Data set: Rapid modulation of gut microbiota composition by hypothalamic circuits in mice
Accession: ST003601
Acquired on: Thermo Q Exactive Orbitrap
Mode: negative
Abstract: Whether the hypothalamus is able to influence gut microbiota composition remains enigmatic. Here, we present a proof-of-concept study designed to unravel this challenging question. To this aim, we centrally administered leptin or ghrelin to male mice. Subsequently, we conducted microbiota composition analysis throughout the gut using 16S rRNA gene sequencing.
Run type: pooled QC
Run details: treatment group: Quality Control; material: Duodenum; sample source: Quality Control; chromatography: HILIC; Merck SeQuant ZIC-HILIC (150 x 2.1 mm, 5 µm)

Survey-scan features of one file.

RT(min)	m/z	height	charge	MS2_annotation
9.19	173.0100	6.9e5	-
9.24	160.8432	3.5e7	1
9.24	164.8371	1.1e7	1
9.24	158.8478	2.4e6	-
9.29	215.0336	1.1e8	1
9.29	225.0621	3.2e7	1
9.29	179.0571	1.9e7	1
9.29	89.0251	6.1e6	-
9.29	242.0520	4.1e6	1
9.29	161.0466	1.6e6	-
9.29	117.0206	1.5e6	-
9.29	119.0362	1.5e6	-
9.29	132.8691	1.3e6	-
9.29	287.0077	1.2e6	-
9.29	143.0361	1.0e6	-
9.29	113.0258	9.3e5	-
9.29	101.0254	7.5e5	-
9.35	259.1296	1.3e6	-
9.35	199.0384	1.1e6	-
9.40	91.0044	1.8e8	-
9.40	316.1879	8.8e5	-	C14H26N3O5-
9.45	197.8087	6.5e7	-
9.45	195.8118	5.3e7	-
9.45	199.8057	3.1e7	-
9.45	255.8222	2.1e7	-
9.45	257.8191	2.0e7	-
9.45	259.8158	6.8e6	-
9.45	201.8027	6.6e6	-
9.45	193.8162	3.0e6	-
9.45	187.1096	2.3e6	1
9.45	205.8401	1.6e6	-
9.45	207.8372	1.6e6	-
9.45	256.8217	1.3e6	-
9.45	219.8457	1.3e6	-
9.45	258.8185	1.3e6	-
9.45	253.8266	1.2e6	-
9.45	221.8428	8.6e5	-
9.45	261.8129	7.0e5	-
9.45	514.2838	7.0e5	1
9.51	187.8618	3.9e6	-
9.51	189.8588	2.5e6	1
9.51	221.0935	1.7e6	-
9.51	91.0018	1.1e6	-
9.51	373.2094	1.0e6	1
9.51	289.0693	9.3e5	-
9.51	231.1352	9.2e5	-
9.51	134.8663	7.7e5	-
9.62	208.9352	3.3e6	-
9.62	126.9372	1.6e6	-
9.62	210.9322	1.3e6	-
9.62	128.9343	9.6e5	-
9.62	116.0730	8.7e5	-
9.62	172.9587	7.7e5	-
9.67	305.0180	1.6e6	-
9.67	140.9873	1.4e6	-
9.67	379.1755	1.2e6	1
9.67	132.8691	1.1e6	-
9.72	61.9883	8.7e6	-
9.72	343.1988	1.5e6	-
9.72	244.1302	1.0e6	-
9.72	258.1455	9.9e5	1
9.78	217.1197	2.1e6	-
9.78	257.8190	1.7e6	-
9.78	255.8219	1.7e6	-
9.78	251.1036	1.5e6	1
9.83	124.0086	1.2e7	-
9.83	80.9751	6.8e6	-
9.88	91.0043	1.8e8	1
9.88	225.0621	4.2e7	1
9.88	179.0570	2.4e7	1
9.88	242.0520	9.0e6	1
9.88	89.0250	6.8e6	1
9.88	161.0466	2.5e6	-
9.88	119.0361	2.0e6	-
9.88	143.0360	1.5e6	-
9.88	113.0257	1.5e6	-
9.88	101.0253	1.4e6	-
9.88	71.0139	1.2e6	-
9.88	131.0361	7.0e5	-
9.94	180.0675	1.2e7	1
9.94	190.0946	2.1e6	-
9.94	322.1409	9.5e5	-	C15H20N3O5-
9.94	288.1562	9.0e5	1
9.94	529.2616	7.4e5	-
9.99	297.1455	1.0e6	-
10.04	162.0783	1.1e7	1
10.04	251.1037	1.1e6	-
10.04	152.0495	8.3e5	-
10.04	245.1142	7.8e5	-
10.09	245.9842	1.9e6	1
10.09	128.0366	1.2e6	-
10.09	174.0416	7.8e5	-
10.15	115.0049	9.8e5	-
10.15	315.1673	8.2e5	-
10.20	133.0155	2.3e7	1
10.20	182.9975	4.6e6	1
10.20	101.0254	4.2e6	-
10.20	130.0885	1.9e6	1
10.20	148.0449	1.4e6	-
10.20	111.0213	1.2e6	-
10.20	140.9873	1.2e6	-
10.20	164.0726	1.1e6	1
10.25	132.8691	9.0e5	-
10.31	231.9320	1.6e7	-
10.31	152.9970	2.1e6	-
10.31	162.8402	2.0e6	-
10.31	160.8430	2.0e6	-
10.31	187.9426	1.5e6	-
10.31	232.9313	1.3e6	1
10.31	337.0443	1.1e6	-	C10H14N2O9P-
10.31	229.9374	7.6e5	-
10.36	91.0043	2.1e8	-
10.36	61.9882	7.7e6	-
10.36	254.9816	3.6e6	1
10.36	185.0228	3.1e6	-
10.36	128.0366	1.7e6	-
10.36	208.9351	1.3e6	-
10.41	235.9538	1.3e6	-
10.41	173.0939	9.1e5	-
10.47	309.0583	9.4e5	-
10.52	61.9883	7.5e6	-
10.52	366.0800	2.8e6	1
10.57	206.1039	2.2e6	1
10.57	80.9753	2.1e6	-
10.63	217.1197	1.8e6	1
10.63	244.1302	7.5e5	-
10.68	170.9979	2.8e6	-
10.68	82.9724	8.0e5	-
10.84	128.9609	8.9e7	1
10.84	296.8822	4.5e6	-
10.84	380.8437	1.7e6	-
10.84	298.8802	9.3e5	-
10.89	212.9215	4.4e6	-
10.89	375.8915	9.2e5	-
10.94	124.0086	1.8e8	1
10.94	207.9693	1.6e7	-
10.94	249.0219	8.5e6	-	C4H13N2O6S2-
10.94	125.0079	1.2e6	-
11.11	387.1144	3.7e6	1	C13H23O13-
11.11	111.0213	8.9e5	1
11.11	134.0188	8.4e5	-
11.16	118.0523	4.5e7	1
11.16	123.0627	1.3e7	-
11.16	61.9882	5.5e6	-
11.16	89.0251	3.8e6	-
11.16	231.9319	3.3e6	-
11.16	135.0315	1.6e6	1
11.16	126.9372	1.4e6	-
11.16	74.0249	1.3e6	-
11.16	105.0205	1.2e6	-
11.16	128.9342	7.8e5	-
11.16	140.9873	7.6e5	-
11.16	218.9638	7.4e5	-
11.16	331.1623	7.1e5	-
11.27	130.0634	5.8e7	1
11.27	92.0076	5.0e6	-
11.27	117.0206	1.9e6	-
11.27	80.9752	1.8e6	-
11.27	176.0685	1.5e6	-
11.32	245.0431	8.5e6	-	C6H14O8P-
11.32	198.0503	1.3e6	-
11.37	110.9866	3.8e6	-
11.42	159.0786	2.7e6	1
11.42	108.0137	2.0e6	-
11.42	146.9671	1.2e6	-
11.48	112.0529	1.6e6	-
11.48	245.9842	1.1e6	-
11.53	91.0043	2.2e8	1
11.53	146.0471	7.2e7	1
11.53	133.0155	4.0e7	-
11.53	152.0607	4.7e6	-
11.53	128.0366	3.0e6	1
11.53	214.0339	1.1e6	1
11.53	337.0777	8.9e5	-
11.53	135.0326	8.8e5	-
11.53	115.0049	8.5e5	-
11.59	306.0766	2.3e7	-
11.59	308.0722	8.0e5	-
11.64	328.0584	3.2e6	1
11.64	396.0459	1.3e6	-
11.69	384.9354	1.5e7	1
11.69	452.9224	7.9e6	1
11.69	520.9092	4.6e6	1
11.69	588.8975	3.3e6	1
11.69	656.8856	1.9e6	-
11.69	225.0620	1.2e6	1
11.69	724.8741	1.0e6	-
11.69	387.1144	7.1e5	-
11.75	112.9870	1.9e8	1
11.75	180.9740	4.3e7	1
11.75	248.9605	4.2e7	1
11.75	316.9480	2.5e7	1
11.80	112.0529	2.3e6	1
11.86	145.0630	6.8e6	1
11.86	213.0498	2.6e6	-
11.86	281.0364	1.1e6	-
11.86	112.9825	7.0e5	-
11.96	129.9769	1.0e6	-
12.02	131.0474	1.1e7	1
12.02	172.0237	1.7e6	-
